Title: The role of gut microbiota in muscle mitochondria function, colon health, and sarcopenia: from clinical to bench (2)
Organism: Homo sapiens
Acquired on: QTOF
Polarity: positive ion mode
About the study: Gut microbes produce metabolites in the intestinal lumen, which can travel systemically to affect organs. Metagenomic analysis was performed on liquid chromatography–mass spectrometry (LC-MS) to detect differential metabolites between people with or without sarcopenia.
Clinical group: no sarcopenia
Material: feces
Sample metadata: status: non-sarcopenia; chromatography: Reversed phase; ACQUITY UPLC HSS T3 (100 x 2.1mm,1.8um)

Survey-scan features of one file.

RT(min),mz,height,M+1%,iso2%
3.67,181.1,6.9e2,-,-
3.67,170.1,6.5e2,-,-
3.67,299.1,6.5e2,-,-
3.67,433.2,4.8e2,-,-
3.67,297.1,4.0e2,-,-
3.68,353.1,1.5e3,24,-
3.68,350.2,1.3e3,-,-
3.68,371.1,8.8e2,-,-
3.68,123.0,8.5e2,-,-
3.68,205.1,8.0e2,-,-
3.68,182.1,7.3e2,-,-
3.68,211.1,5.9e2,-,-
3.68,164.1,4.5e2,-,-
3.68,188.1,3.8e2,-,-
3.68,97.1,3.6e2,-,-
3.68,332.2,3.5e2,-,-
3.68,274.2,3.2e2,-,-
3.69,369.1,9.4e2,-,-
3.69,315.1,5.3e2,-,-
3.69,397.3,4.5e2,-,-
3.69,669.3,4.2e2,-,-
3.69,137.0,3.0e2,-,-
3.69,314.1,2.7e2,-,-
3.69,139.1,2.4e2,-,-
3.69,127.1,4.0e2,-,-
3.69,163.1,2.9e2,-,-
3.70,169.1,3.9e2,-,-
3.70,339.1,2.9e2,-,-
3.72,155.1,4.8e2,-,-
3.72,141.0,4.0e2,-,-
3.72,71.0,3.4e2,-,-
3.72,255.1,3.1e2,-,-
3.73,366.2,7.2e2,-,-
3.73,301.1,5.6e2,-,-
3.73,127.1,4.3e2,-,-
3.73,629.3,4.3e2,-,-
3.73,132.0,3.0e2,-,-
3.74,241.1,6.6e2,-,-
3.74,160.0,3.3e2,-,-
3.74,225.1,6.2e2,-,-
